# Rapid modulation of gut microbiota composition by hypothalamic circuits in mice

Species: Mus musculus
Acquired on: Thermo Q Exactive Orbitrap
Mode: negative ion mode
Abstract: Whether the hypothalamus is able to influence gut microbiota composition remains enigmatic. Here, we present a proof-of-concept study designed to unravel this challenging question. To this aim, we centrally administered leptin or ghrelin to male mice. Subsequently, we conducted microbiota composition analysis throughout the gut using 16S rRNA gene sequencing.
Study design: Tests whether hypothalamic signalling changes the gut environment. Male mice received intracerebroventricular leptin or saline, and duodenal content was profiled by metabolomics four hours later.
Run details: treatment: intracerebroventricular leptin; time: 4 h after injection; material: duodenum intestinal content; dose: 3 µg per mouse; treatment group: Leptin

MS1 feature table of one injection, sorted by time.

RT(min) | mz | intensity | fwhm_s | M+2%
17.36 | 248.9604 | 1.0e5 | 193 | -
17.36 | 159.9731 | 8.7e4 | 212 | -
17.36 | 159.9663 | 6.0e4 | 96 | -
17.36 | 313.1880 | 5.3e4 | 19 | -
17.36 | 217.9923 | 4.9e4 | 83 | -
17.36 | 156.0676 | 4.9e4 | 35 | -
17.36 | 88.9886 | 4.7e4 | 131 | -
17.36 | 297.2439 | 3.2e4 | 45 | -
17.36 | 141.0205 | 2.8e4 | 35 | -
17.41 | 61.9899 | 3.4e4 | 45 | -
17.41 | 157.8727 | 2.7e4 | 22 | -
17.47 | 172.0989 | 5.0e4 | 106 | -
17.47 | 69.0095 | 4.1e4 | 160 | -
17.47 | 204.9252 | 3.5e4 | 16 | -
17.47 | 142.9974 | 3.4e4 | 35 | -
17.47 | 136.9111 | 3.4e4 | 35 | -
17.52 | 121.0307 | 1.9e5 | 578 | -
17.58 | 107.9951 | 6.6e4 | 215 | -
17.58 | 132.0679 | 5.3e4 | 35 | -
17.58 | 310.9316 | 5.1e4 | 221 | -
17.58 | 159.0674 | 4.7e4 | 250 | -
17.58 | 84.0097 | 3.7e4 | 77 | -
17.58 | 304.2362 | 3.4e4 | 45 | -
17.63 | 91.0275 | 4.1e5 | 19 | -
17.63 | 241.0945 | 4.8e4 | 19 | -
17.68 | 268.1048 | 1.2e5 | 16 | -
17.68 | 62.9854 | 4.4e4 | 67 | -
17.74 | 68.9958 | 3.8e5 | 32 | -
17.74 | 211.0844 | 8.1e4 | 16 | -
17.74 | 90.9856 | 8.1e4 | 58 | -
17.74 | 229.0061 | 7.6e4 | 39 | -
17.74 | 84.9912 | 5.4e4 | 180 | -
17.74 | 236.0054 | 3.9e4 | 35 | -
17.79 | 90.9821 | 2.5e5 | 26 | -
17.79 | 176.9178 | 2.1e5 | 16 | -
17.79 | 182.9991 | 1.3e5 | 26 | -
17.79 | 198.8996 | 1.0e5 | 13 | -
17.79 | 146.9733 | 5.7e4 | 52 | -
17.85 | 260.9160 | 4.2e4 | 74 | -
17.85 | 185.0575 | 4.1e4 | 16 | -
17.85 | 135.9219 | 3.6e4 | 16 | -
17.85 | 245.8948 | 3.6e4 | 19 | -
17.85 | 141.0319 | 3.4e4 | 32 | -
17.90 | 90.9801 | 2.8e5 | 13 | -
17.90 | 126.8822 | 4.3e4 | 42 | -
17.95 | 90.9813 | 4.9e5 | 71 | -
17.95 | 91.0280 | 4.5e5 | 32 | -
17.95 | 116.9085 | 4.3e4 | 109 | -
17.95 | 153.0317 | 4.1e4 | 96 | -
17.95 | 154.9294 | 3.7e4 | 32 | -
18.01 | 103.0048 | 4.0e4 | 19 | -
18.01 | 182.8976 | 3.9e4 | 35 | -
18.06 | 264.9342 | 3.9e4 | 26 | -
18.06 | 144.0466 | 3.8e4 | 52 | -
18.06 | 152.9971 | 3.5e4 | 64 | -
18.06 | 143.0724 | 3.4e4 | 48 | -
18.06 | 98.0256 | 3.2e4 | 32 | -
18.06 | 226.9966 | 3.1e4 | 16 | -
18.11 | 274.1519 | 2.2e5 | 13 | -
18.11 | 151.0412 | 2.2e4 | 29 | -
18.17 | 139.0049 | 5.6e4 | 19 | -
18.17 | 401.2915 | 5.6e4 | 109 | -
18.17 | 118.0240 | 4.5e4 | 93 | -
18.17 | 209.9493 | 3.7e4 | 35 | -
18.17 | 157.8843 | 3.5e4 | 23 | -
18.17 | 162.0573 | 3.4e4 | 16 | -
18.17 | 185.0132 | 3.3e4 | 42 | -
18.22 | 61.9865 | 6.5e4 | 93 | -
18.22 | 96.0100 | 5.8e4 | 135 | -
18.22 | 172.9422 | 3.5e4 | 23 | -
18.22 | 666.1630 | 2.4e4 | 32 | -
18.27 | 216.1360 | 9.9e4 | 13 | -
18.27 | 181.0727 | 5.9e4 | 116 | -
18.27 | 155.0474 | 4.0e4 | 29 | -
18.33 | 146.9245 | 6.7e4 | 154 | -
18.38 | 132.0679 | 4.6e4 | 32 | -
18.38 | 236.0053 | 3.6e4 | 19 | -
18.38 | 165.8374 | 2.5e4 | 29 | -
18.44 | 194.0830 | 4.8e4 | 221 | -
18.49 | 91.0277 | 4.2e5 | 55 | -
18.49 | 246.1458 | 3.4e5 | 16 | -
18.49 | 570.2283 | 6.9e4 | 16 | -
18.49 | 224.0417 | 6.2e4 | 90 | -
18.49 | 227.1408 | 2.6e4 | 16 | -
18.54 | 259.8158 | 4.7e4 | 52 | -
18.60 | 90.9942 | 1.6e5 | 29 | -
18.60 | 83.0256 | 1.5e5 | 215 | -
18.60 | 224.9998 | 5.7e4 | 96 | -
18.60 | 82.9466 | 5.2e4 | 206 | -
18.65 | 94.9726 | 7.4e4 | 437 | -
18.65 | 248.0779 | 3.4e4 | 58 | -
18.65 | 264.9345 | 2.5e4 | 26 | -
18.71 | 88.9886 | 6.3e4 | 122 | -
18.71 | 192.0674 | 5.9e4 | 77 | -
18.71 | 92.9287 | 5.1e4 | 45 | -
18.76 | 88.0045 | 6.0e4 | 55 | -
18.76 | 126.0210 | 5.5e4 | 321 | -
18.76 | 220.9628 | 4.5e4 | 23 | -
18.76 | 136.9111 | 3.3e4 | 61 | -
18.81 | 236.9536 | 4.8e4 | 29 | -
18.81 | 239.0776 | 4.6e4 | 83 | -
18.81 | 467.3017 | 3.9e4 | 48 | -
18.81 | 343.8940 | 3.6e4 | 42 | -
18.81 | 144.9246 | 2.5e4 | 58 | -
18.87 | 92.0351 | 9.0e4 | 665 | -
18.87 | 226.0653 | 6.0e4 | 167 | -
18.87 | 159.9874 | 4.6e4 | 38 | -
18.87 | 208.0547 | 3.8e4 | 16 | -
18.87 | 178.9212 | 3.2e4 | 26 | -
18.87 | 191.8629 | 3.1e4 | 51 | -
18.92 | 121.9453 | 1.7e5 | 138 | -
18.92 | 232.1305 | 8.0e4 | 16 | -
18.92 | 90.9724 | 4.5e4 | 22 | -
18.92 | 128.8793 | 3.1e4 | 35 | -
18.97 | 107.9951 | 7.5e4 | 212 | -
18.97 | 194.9248 | 7.4e4 | 26 | -
18.97 | 116.9085 | 6.2e4 | 67 | -
18.97 | 182.8975 | 4.5e4 | 54 | -
18.97 | 142.9763 | 3.8e4 | 71 | -
19.03 | 91.0276 | 4.3e5 | 22 | -
19.03 | 168.8880 | 1.1e5 | 90 | -
19.03 | 204.9250 | 6.4e4 | 93 | -
19.03 | 235.9264 | 3.4e4 | 51 | -
19.03 | 292.9866 | 3.1e4 | 51 | -
19.08 | 122.8955 | 1.1e5 | 106 | -
19.08 | 245.8947 | 8.6e4 | 83 | -
19.08 | 181.9481 | 6.7e4 | 135 | -
19.08 | 61.9899 | 3.2e4 | 32 | -
19.13 | 166.8341 | 1.1e5 | 71 | -
19.13 | 163.0411 | 8.1e4 | 58 | -
19.13 | 187.8728 | 7.6e4 | 38 | -
19.13 | 259.8160 | 6.6e4 | 26 | -
19.13 | 151.0624 | 5.2e4 | 19 | -
19.13 | 226.9095 | 4.5e4 | 54 | -
19.19 | 255.8221 | 1.6e5 | 26 | -
19.19 | 157.8844 | 5.0e4 | 67 | -
19.19 | 170.9453 | 4.2e4 | 209 | -
19.19 | 91.0357 | 4.2e4 | 29 | -
19.19 | 227.0778 | 3.7e4 | 16 | -
19.19 | 143.0362 | 3.4e4 | 16 | -
19.19 | 136.0527 | 2.8e4 | 42 | -
19.24 | 265.9505 | 6.8e4 | 103 | -
19.24 | 248.8872 | 5.9e4 | 13 | -
19.24 | 177.0413 | 5.0e4 | 87 | -
19.24 | 327.0948 | 4.2e4 | 103 | -
19.24 | 130.0634 | 3.8e4 | 35 | -
19.29 | 168.8373 | 3.6e5 | 22 | -
19.29 | 172.8309 | 2.3e5 | 22 | -
19.29 | 90.9865 | 1.2e5 | 26 | -
19.29 | 199.8506 | 1.0e5 | 19 | -
19.29 | 174.8295 | 9.6e4 | 19 | -
19.29 | 104.9551 | 8.8e4 | 174 | -
19.29 | 132.0680 | 5.9e4 | 67 | -
19.29 | 209.9197 | 4.7e4 | 58 | -
19.29 | 172.0988 | 4.2e4 | 48 | -
19.29 | 157.0377 | 3.7e4 | 45 | -
19.29 | 198.9233 | 3.3e4 | 16 | -
19.34 | 170.8342 | 5.2e5 | 19 | -
19.34 | 197.8528 | 2.6e5 | 19 | -
19.34 | 195.8559 | 2.1e5 | 19 | -
19.34 | 215.8809 | 6.7e4 | 138 | -
19.34 | 69.0094 | 5.1e4 | 19 | -
19.34 | 185.0939 | 4.7e4 | 67 | -
19.34 | 239.9042 | 3.7e4 | 22 | -
19.34 | 169.0629 | 3.6e4 | 26 | -
19.34 | 214.8922 | 3.4e4 | 29 | -
19.34 | 165.0568 | 3.3e4 | 42 | -
19.34 | 316.9480 | 3.0e4 | 51 | -
19.40 | 216.8774 | 7.9e5 | 109 | -
19.40 | 241.8992 | 4.5e5 | 96 | -
19.40 | 145.9509 | 6.2e4 | 100 | -
19.40 | 181.0378 | 5.3e4 | 106 | -
19.40 | 114.9911 | 4.9e4 | 54 | -
19.45 | 243.8993 | 1.7e5 | 99 | -
19.45 | 212.8853 | 1.7e5 | 103 | -
19.45 | 91.0142 | 1.6e5 | 64 | -
19.45 | 182.9979 | 8.9e4 | 77 | -
19.45 | 201.8486 | 5.0e4 | 22 | -
19.45 | 160.0625 | 4.1e4 | 61 | -
19.45 | 304.2363 | 3.2e4 | 106 | -
19.51 | 191.8560 | 6.3e5 | 109 | -
19.51 | 75.0090 | 5.1e5 | 462 | -
19.51 | 161.8768 | 3.7e5 | 103 | -
19.51 | 116.0367 | 2.4e5 | 42 | -
19.51 | 102.0205 | 2.2e5 | 13 | -
19.51 | 180.9740 | 1.9e5 | 228 | -
19.51 | 313.2385 | 9.3e4 | 61 | -
19.51 | 289.0677 | 8.8e4 | 116 | -
19.51 | 188.8955 | 6.4e4 | 87 | -
19.51 | 115.0050 | 5.5e4 | 80 | -
19.51 | 343.8939 | 4.1e4 | 13 | -
19.51 | 217.9922 | 3.9e4 | 29 | -
19.51 | 187.8736 | 3.9e4 | 48 | -
19.51 | 129.0332 | 3.9e4 | 26 | -
19.51 | 156.0676 | 3.8e4 | 42 | -
19.51 | 200.0937 | 3.7e4 | 29 | -
19.51 | 333.9383 | 3.4e4 | 77 | -
19.51 | 199.1097 | 2.9e4 | 55 | -
19.56 | 159.8797 | 5.6e5 | 112 | -
19.56 | 90.9811 | 4.7e5 | 106 | -
